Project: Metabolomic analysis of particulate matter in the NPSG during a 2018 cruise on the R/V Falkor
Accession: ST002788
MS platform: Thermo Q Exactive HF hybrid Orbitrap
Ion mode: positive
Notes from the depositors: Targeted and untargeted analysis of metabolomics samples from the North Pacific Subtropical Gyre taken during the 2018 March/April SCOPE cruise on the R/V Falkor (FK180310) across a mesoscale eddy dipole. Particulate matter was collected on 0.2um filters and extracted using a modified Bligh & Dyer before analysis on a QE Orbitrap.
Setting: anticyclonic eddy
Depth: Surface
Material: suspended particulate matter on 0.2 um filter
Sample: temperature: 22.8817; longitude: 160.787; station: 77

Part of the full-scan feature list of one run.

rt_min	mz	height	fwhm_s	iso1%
0.06	61.029	1.0e6	7	-
0.09	72.081	3.3e7	3	-
0.09	74.097	1.4e7	6	-
0.09	88.076	4.5e6	5	-
0.09	98.097	1.9e6	4	-
0.09	114.092	1.8e6	5	-
0.09	112.076	1.7e6	5	-
0.09	109.076	8.0e5	4	-
0.09	70.066	7.8e5	6	-
0.09	100.113	4.3e5	8	-
0.12	84.056	5.8e6	6	-
0.12	124.087	2.4e6	3	-
0.12	98.072	1.8e6	3	-
0.12	99.056	1.4e6	4	-
0.12	113.071	3.7e5	4	-
0.13	62.982	2.1e7	26	-
0.13	73.077	6.9e6	4	-
0.13	99.092	2.8e6	4	-
0.13	97.077	1.3e6	4	-
0.13	112.087	1.3e6	3	-
0.13	125.108	1.1e6	4	-
0.13	101.108	9.9e5	4	-
0.13	811.804	8.4e5	4	-
0.13	559.857	7.6e5	4	-
0.13	621.857	7.0e5	4	-
0.13	780.803	6.6e5	3	-
0.13	85.077	6.1e5	4	-
0.13	528.856	6.1e5	4	-
0.13	140.107	5.7e5	4	-
0.13	115.087	5.6e5	4	-
0.13	541.820	5.2e5	4	-
0.13	435.856	4.9e5	4	-
0.13	466.858	4.8e5	4	-
0.13	579.865	4.6e5	4	-
0.13	165.114	4.4e5	5	-
0.13	127.087	4.1e5	4	-
0.13	826.740	3.9e5	4	-
0.15	128.954	2.1e8	24	1
0.15	234.918	5.6e7	9	2
0.15	274.910	4.4e7	6	2
0.15	168.946	2.6e7	16	1
0.15	340.882	2.3e7	5	3
0.15	380.875	1.3e7	5	4
0.15	318.900	1.1e7	5	3
0.15	446.847	8.9e6	5	4
0.15	296.918	7.6e6	6	4
0.15	402.883	7.2e6	4	4
0.15	424.865	5.8e6	4	5
0.15	526.884	4.8e6	4	8
0.15	486.840	4.7e6	5	-
0.15	380.900	4.7e6	5	5
0.15	486.865	4.6e6	4	6
0.15	464.883	4.6e6	4	5
0.15	632.848	4.3e6	4	9
0.15	552.811	4.2e6	5	-
0.15	548.866	3.9e6	4	8
0.15	570.848	3.7e6	4	6
0.15	716.831	3.3e6	4	10
0.15	208.939	3.3e6	15	-
0.15	654.830	2.7e6	5	12
0.15	800.813	2.7e6	4	11
0.15	212.936	2.5e6	11	-
0.15	508.847	2.4e6	5	7
0.15	530.830	2.0e6	5	-
0.15	250.892	2.0e6	23	-
0.15	64.017	2.0e6	45	-
0.15	252.929	2.0e6	8	-
0.15	592.830	2.0e6	5	-
0.15	290.884	1.8e6	16	-
0.15	676.812	1.7e6	5	-
0.15	694.849	1.7e6	4	-
0.15	610.866	1.7e6	4	11
0.15	614.812	1.6e6	5	-
0.15	358.919	1.6e6	8	-
0.15	738.813	1.5e6	4	-
0.15	636.794	1.4e6	5	-
0.15	822.794	1.4e6	4	-
0.15	592.803	1.3e6	5	-
0.15	884.795	1.3e6	4	-
0.15	643.839	1.3e6	4	-
0.15	674.839	1.2e6	5	-
0.15	698.794	1.2e6	5	-
0.15	685.830	1.1e6	4	-
0.15	601.848	1.1e6	3	-
0.15	778.831	1.1e6	4	-
0.15	356.856	1.1e6	6	-
0.15	758.821	1.0e6	3	-
0.15	727.822	9.6e5	5	-
0.15	590.857	9.4e5	5	-
0.15	769.812	9.4e5	4	-
0.15	720.776	7.9e5	5	-
0.15	612.839	7.6e5	5	-
0.15	853.795	7.5e5	3	-
0.15	842.805	7.4e5	3	-
0.15	358.893	7.1e5	5	-
0.15	581.839	7.1e5	4	-
0.15	696.821	7.0e5	4	-
0.15	782.776	6.8e5	4	-
0.15	663.848	6.7e5	5	-
0.15	705.840	6.7e5	3	-
0.15	760.795	6.5e5	4	-
0.15	804.760	6.3e5	5	-
0.15	539.847	6.1e5	3	-
0.15	442.901	6.0e5	7	-
0.15	764.740	5.9e5	5	-
0.15	623.830	5.4e5	4	-
0.15	747.830	5.1e5	6	-
0.15	462.821	5.1e5	5	-
0.15	862.815	5.1e5	3	-
0.15	665.821	5.1e5	4	-
0.15	276.181	5.0e5	42	-
0.15	292.876	4.6e5	18	-
0.15	334.875	4.5e5	16	-
0.15	742.757	3.9e5	5	-
0.15	497.856	3.9e5	4	-
0.16	122.097	5.3e6	553	-
0.16	144.928	5.1e6	44	-
0.16	306.191	5.0e5	62	-
0.16	352.233	4.3e5	59	-
0.16	350.218	3.8e5	62	-
0.16	334.223	3.8e5	55	-
0.18	296.046	6.8e6	55	4
0.18	269.035	8.1e5	53	-
0.18	80.050	6.6e5	16	-
0.18	309.041	4.2e5	54	-
0.21	341.104	6.8e5	49	-
0.25	364.233	4.0e5	62	-
0.39	116.107	5.0e5	207	-
0.54	358.880	3.7e5	57	-
0.65	292.908	6.3e5	61	-
0.70	83.061	1.8e6	551	5
0.73	226.937	6.3e5	82	-
0.74	186.944	1.1e6	143	12
0.99	272.970	6.4e5	360	-
1.56	348.202	5.6e5	10	17
1.56	304.176	5.0e5	19	16
1.63	214.090	1.5e6	21	13
1.65	118.065	6.9e5	467	-
1.65	192.138	4.3e5	8	-
1.67	113.060	7.4e5	26	6
1.67	98.985	4.1e5	7	-
1.70	87.092	1.4e6	4	-
1.70	101.071	1.2e6	8	-
1.70	75.056	6.7e5	4	-
1.70	98.072	5.3e5	4	-
1.74	476.307	7.0e5	7	23
1.74	171.149	3.7e5	26	-
1.76	198.185	9.2e5	12	13
1.76	196.170	8.3e5	9	12
1.77	432.281	1.4e6	8	24
1.77	172.133	9.4e5	23	10
1.77	109.102	7.9e5	34	9
1.80	388.254	2.4e6	7	18
1.80	184.170	7.3e5	20	13
1.83	226.180	1.2e6	7	14
1.83	244.191	9.3e5	7	13
1.85	344.228	4.0e6	7	16
1.85	327.201	6.6e5	6	14
1.88	300.202	3.4e6	7	13
1.88	283.175	1.8e6	7	12
1.96	239.149	4.2e6	5	12
1.96	256.176	1.6e6	5	12
1.99	100.076	1.2e6	453	-
2.02	157.083	8.4e5	5	-
2.02	135.102	7.5e5	8	-
2.02	152.128	5.4e5	5	-
2.04	195.123	5.8e6	5	9
2.04	114.092	1.1e6	9	6
2.04	212.149	9.5e5	5	-
2.04	217.105	7.4e5	5	-
2.05	138.091	5.4e6	129	8
2.05	183.102	7.1e5	404	13
2.05	95.086	6.9e5	456	-
2.05	227.128	6.0e5	29	13
2.05	198.149	5.3e5	4	-
2.05	91.055	4.2e5	406	-
2.05	200.128	3.8e5	7	-
2.07	202.180	5.5e5	9	12
2.07	245.139	4.8e5	4	-
2.07	181.026	4.7e5	7	-
2.07	239.139	4.4e5	7	-
2.07	227.175	3.9e5	5	-
2.10	152.071	1.5e6	31	9
2.14	130.086	4.0e5	63	-
2.16	151.097	3.7e6	22	7
2.16	168.123	1.5e6	22	-
2.16	173.078	4.8e5	22	-
2.17	89.060	3.7e5	22	-
2.25	124.041	6.7e5	63	-
2.25	120.973	6.1e5	246	-
2.25	206.139	4.4e5	21	-
2.31	182.118	8.1e5	31	-
2.47	123.055	1.4e6	22	7
2.85	188.128	7.0e5	44	10
2.85	153.091	3.9e5	460	12
2.87	170.118	9.5e5	43	10
2.98	124.042	4.2e5	7	-
3.01	146.980	1.4e6	133	-
3.05	144.982	3.2e6	159	4
3.10	121.040	2.5e6	20	7
3.10	139.050	1.6e6	20	-
3.17	171.084	2.2e6	16	8
3.17	153.074	1.6e6	17	8
3.17	116.071	4.2e5	15	-
3.17	270.134	3.7e5	29	-
3.25	150.113	1.9e6	22	7
3.27	124.039	4.9e6	21	6
3.45	274.910	1.2e6	4	-
3.45	97.065	1.2e6	471	-
3.45	111.092	4.9e5	4	-
3.45	340.882	4.2e5	4	-
3.60	268.104	7.2e5	18	-
3.62	123.100	4.4e5	318	-
3.80	138.056	3.1e7	15	5
3.80	136.062	3.3e6	15	6
3.80	137.059	4.7e5	16	-
3.80	139.053	4.0e5	15	-
3.82	388.036	4.3e5	15	-
4.12	181.102	4.2e5	17	-
4.26	87.092	5.5e5	4	-
4.26	75.056	5.3e5	4	-
4.38	154.053	3.7e5	14	-
4.77	61.040	1.9e6	20	-
4.78	137.046	6.0e5	20	-
4.84	112.051	5.6e5	20	-
4.88	168.946	1.4e6	4	-
4.88	87.092	9.6e5	4	-
4.88	75.056	5.0e5	4	-
4.88	98.072	3.7e5	4	-
4.88	111.092	3.7e5	4	-
4.98	144.102	2.0e6	19	8
5.06	206.139	3.6e5	23	-
5.11	132.102	4.6e6	20	6
5.12	130.159	7.4e5	20	10
5.20	76.076	1.4e7	19	3
5.23	157.097	5.0e5	22	-
5.24	162.113	5.1e5	25	-
5.36	127.073	4.4e6	16	3
5.39	112.051	1.1e6	15	5
5.39	139.030	4.6e5	14	-
5.41	117.049	6.6e6	15	2
5.41	184.064	5.5e5	14	-
5.44	90.092	2.3e6	14	-
5.44	72.081	3.8e5	18	-
5.50	179.005	9.7e5	23	-
5.50	182.015	9.4e5	22	13
5.50	180.008	6.1e5	22	-
5.56	181.012	3.0e7	22	-
5.62	92.037	1.1e6	539	-
5.62	204.123	3.8e5	35	-
5.65	111.081	9.4e5	466	-
5.65	336.202	4.4e5	465	-
5.67	123.081	2.5e6	493	-
5.67	115.076	5.3e5	454	-
5.67	137.096	4.9e5	477	-
5.67	99.045	4.3e5	458	-
5.68	338.342	1.0e6	431	25
5.71	133.099	4.2e5	19	-
5.71	282.279	4.0e5	447	-
5.73	118.086	8.7e7	19	6
5.73	139.075	5.4e5	473	-
5.73	141.066	4.2e5	21	-
5.74	124.100	2.0e7	19	-
5.74	128.954	1.5e7	4	-
5.74	234.918	2.0e6	4	-
5.74	274.910	1.2e6	4	-
5.74	353.936	1.0e6	183	-
5.74	111.092	7.5e5	4	-
5.74	138.056	7.3e5	4	-
5.74	123.097	5.2e5	19	-
5.74	144.927	5.2e5	4	-
5.74	340.882	5.1e5	4	-
5.74	367.094	4.5e5	4	-
5.74	98.072	4.3e5	4	-
5.74	355.934	4.1e5	171	-
5.74	87.092	4.0e5	4	-
5.76	113.108	3.9e5	24	-
5.80	123.100	4.2e5	262	-
5.80	334.186	4.1e5	454	21
5.82	211.133	3.9e5	463	-
5.86	109.065	5.3e5	465	-
5.86	121.101	5.0e5	457	-
5.88	169.086	1.0e6	436	-
6.03	153.077	8.8e5	24	7
6.20	160.097	1.3e6	21	9
6.29	138.055	9.0e6	22	8
6.61	175.108	5.0e5	26	-
6.61	185.092	4.6e5	19	-
6.63	170.118	6.7e5	21	11
6.63	168.066	5.8e5	294	10
6.63	209.084	4.0e5	16	-
6.69	152.057	7.5e6	17	5
6.69	155.054	5.2e6	16	4
6.69	162.113	4.0e6	17	8
6.69	62.061	3.8e6	399	-
6.69	174.039	2.5e6	17	5
6.69	177.036	1.7e6	17	5
6.69	139.050	1.3e6	35	-
6.79	166.065	8.0e5	63	-
6.82	148.097	2.2e6	17	7
6.82	236.149	1.6e6	16	9
6.82	104.071	8.2e5	163	-
6.90	121.032	7.7e6	15	4
6.90	165.058	1.8e6	17	-
6.90	180.102	6.8e5	18	12
6.90	173.092	3.7e5	16	-
6.92	147.048	1.0e6	16	-
6.95	128.954	3.7e7	4	-
6.95	118.087	6.8e6	4	5
6.95	234.918	6.0e6	4	-
6.95	226.937	7.8e5	4	-
6.95	292.908	7.2e5	4	-
6.95	111.092	7.2e5	4	-
6.95	144.928	6.8e5	5	-
6.95	367.094	6.2e5	4	-
6.95	124.076	4.7e5	313	-
6.95	98.072	4.6e5	4	-
6.95	358.880	4.5e5	7	-
6.95	87.092	4.1e5	4	-
6.95	97.077	3.7e5	4	-
6.99	160.097	2.3e6	19	8
7.08	126.137	7.0e5	16	-
7.10	122.081	1.8e6	16	5
7.13	312.041	8.8e5	321	-
7.14	171.113	7.8e5	429	-
7.17	122.007	1.1e6	191	-
7.27	155.082	7.0e6	16	8
7.48	116.071	3.5e6	17	6
7.48	123.115	3.4e6	15	6
7.48	122.108	7.9e5	16	-
7.51	70.066	4.0e5	19	-
7.52	166.046	6.6e5	111	-
7.52	126.895	4.3e5	37	-
7.54	186.954	6.8e5	31	-
7.54	184.956	6.3e5	31	-
7.54	124.898	4.1e5	37	-
7.58	225.983	1.4e6	31	13
7.63	227.980	1.6e6	30	11
7.65	152.071	1.3e6	307	-
7.72	144.102	1.5e6	16	-
7.72	106.087	6.2e5	15	-
7.78	181.031	8.6e5	68	-
7.80	123.041	1.7e7	119	13
7.80	164.067	7.7e6	119	-
7.81	97.992	6.6e5	116	-
7.86	100.025	6.9e5	105	13
7.87	141.051	2.5e6	120	4
7.87	125.038	2.4e6	113	4
7.87	82.014	1.1e6	108	-
7.87	139.018	8.2e5	119	-
7.89	143.082	1.1e6	17	7
7.89	124.044	6.8e5	113	-
7.89	166.086	3.9e5	17	-
7.92	165.067	8.0e5	114	-
7.93	132.102	1.6e7	16	6
7.93	166.065	1.2e6	92	-
8.00	250.988	9.6e6	379	2
8.00	160.097	7.9e5	22	8
8.00	268.014	6.8e5	313	-
8.04	265.004	6.9e5	401	-
8.19	135.047	3.8e7	17	6
8.19	193.090	7.1e5	9	10
8.25	162.113	2.2e6	25	-
8.25	179.074	1.0e6	18	-
8.27	146.118	1.6e6	20	8
8.33	129.066	1.2e6	16	6
8.63	236.149	1.8e6	13	11
8.63	246.097	4.8e5	19	-
8.68	101.108	9.2e5	9	5
8.73	212.095	2.2e6	177	-
8.83	165.133	4.4e5	18	-
8.85	148.106	2.2e6	19	11
8.97	95.044	5.8e5	145	-
8.99	74.097	3.5e7	7	0
8.99	75.100	1.6e6	7	-
9.00	176.128	5.1e5	18	9
9.20	82.538	3.7e5	40	-
9.22	104.107	2.1e7	6	5
9.22	252.144	2.0e6	10	11
9.23	336.053	1.6e6	53	-
9.26	340.047	2.6e6	52	-
9.26	395.048	4.1e5	47	-
9.26	101.108	3.9e5	5	-
9.28	551.062	8.6e5	33	-
9.29	552.060	1.3e6	35	-
9.29	605.063	4.6e5	33	60
9.29	121.068	4.2e5	5	-
9.31	179.041	1.3e6	47	-
9.31	555.056	6.6e5	31	59
9.31	550.063	5.5e5	30	-
9.31	127.087	4.8e5	5	-
9.31	114.559	4.0e5	207	-
9.32	713.067	1.1e7	47	15
9.32	711.070	9.6e6	47	16
9.32	94.046	5.3e6	485	1
9.32	717.061	4.9e6	48	8
9.32	709.073	4.7e6	47	14
9.32	194.010	4.0e6	70	12
9.32	338.050	3.2e6	50	-
9.32	152.983	2.6e6	67	12
